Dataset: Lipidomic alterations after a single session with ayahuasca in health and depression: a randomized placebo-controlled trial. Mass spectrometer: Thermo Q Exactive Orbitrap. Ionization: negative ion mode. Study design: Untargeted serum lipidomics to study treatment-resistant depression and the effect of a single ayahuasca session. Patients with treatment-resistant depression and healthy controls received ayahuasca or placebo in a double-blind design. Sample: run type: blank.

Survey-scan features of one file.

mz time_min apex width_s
351.2208 8.41 1.5e5 18
141.0626 8.41 1.3e5 9
141.0541 8.41 1.0e5 8
168.0302 8.42 1.4e5 42
449.0990 8.42 1.4e5 9
311.9016 8.42 1.0e5 4
459.2619 8.43 1.5e5 12
192.1395 8.43 1.5e5 5
345.1921 8.43 1.3e5 4
466.2823 8.45 3.1e5 6
431.2282 8.45 1.9e5 31
301.1295 8.45 1.4e5 6
255.1237 8.45 1.2e5 9
172.1061 8.45 1.1e5 6
563.2347 8.46 2.1e5 8
412.8960 8.46 2.1e5 24
465.5652 8.46 1.9e5 6
329.1606 8.46 1.9e5 18
283.1917 8.46 1.4e5 9
213.0155 8.46 1.1e5 43
466.5847 8.46 1.1e5 6
659.5500 8.47 3.2e5 20
507.2447 8.47 2.3e5 6
484.3132 8.47 1.8e5 6
517.3014 8.47 1.5e5 41
100.9336 8.47 1.3e5 6
217.1081 8.47 1.3e5 27
343.1759 8.47 1.2e5 4
171.0201 8.47 1.2e5 4
126.9872 8.47 1.0e5 23
200.9450 8.47 1.0e5 8
341.1964 8.47 1.0e5 12
113.0608 8.47 9.8e4 10
336.9098 8.48 2.4e5 32
647.5115 8.48 2.1e5 17
354.0137 8.48 1.8e5 7
537.4880 8.48 1.8e5 23
567.2243 8.48 1.7e5 17
224.9929 8.48 1.4e5 9
390.2957 8.48 1.4e5 15
431.0300 8.48 1.3e5 15
375.2031 8.48 1.2e5 13
391.3058 8.50 3.0e5 30
694.2477 8.50 1.9e5 13
845.6108 8.50 1.7e5 4
418.9138 8.50 1.4e5 13
256.9461 8.50 1.3e5 9
264.9465 8.50 1.2e5 10
141.0234 8.51 3.4e5 4
217.0142 8.51 3.4e5 6
446.2605 8.51 1.9e5 7
183.0331 8.51 1.6e5 32
369.3014 8.52 2.3e5 12
447.3345 8.52 1.8e5 6
407.1869 8.52 1.7e5 7
543.3210 8.52 1.6e5 22
357.1919 8.52 1.4e5 23
331.1769 8.52 1.3e5 9
187.1341 8.52 1.2e5 3
466.0345 8.52 1.2e5 6
171.0661 8.52 1.0e5 7
337.2362 8.53 3.7e5 41
392.9053 8.53 1.9e5 8
131.0713 8.53 1.0e5 7
423.3844 8.54 2.9e5 25
621.2080 8.54 1.8e5 33
517.2798 8.54 1.8e5 14
360.9771 8.54 1.5e5 47
360.0169 8.54 1.1e5 10
198.0482 8.56 2.7e5 31
141.0125 8.56 2.0e5 5
271.2281 8.56 1.6e5 46
243.1602 8.56 1.5e5 14
415.1978 8.56 1.4e5 7
465.0492 8.57 2.5e5 7
621.2623 8.57 1.5e5 6
387.2034 8.57 1.5e5 9
411.3484 8.57 1.5e5 7
542.3004 8.58 3.5e5 46
141.0226 8.58 3.3e5 57
717.4619 8.58 2.6e5 50
242.1762 8.58 2.5e5 15
437.0254 8.58 1.9e5 40
216.9175 8.58 1.8e5 61
126.9050 8.58 1.7e5 44
676.2923 8.58 1.5e5 4
843.5934 8.58 1.3e5 12
840.5763 8.59 3.4e5 50
300.2627 8.59 2.0e5 29
199.1340 8.59 1.9e5 27
157.0505 8.59 1.9e5 8
660.5540 8.59 1.9e5 14
257.1396 8.59 1.7e5 12
625.2867 8.59 1.5e5 23
285.2074 8.59 1.3e5 12
140.9735 8.59 1.2e5 9
333.1554 8.59 1.2e5 10
116.0799 8.59 8.1e4 3
216.9918 8.60 3.3e5 9
369.3012 8.60 2.0e5 17
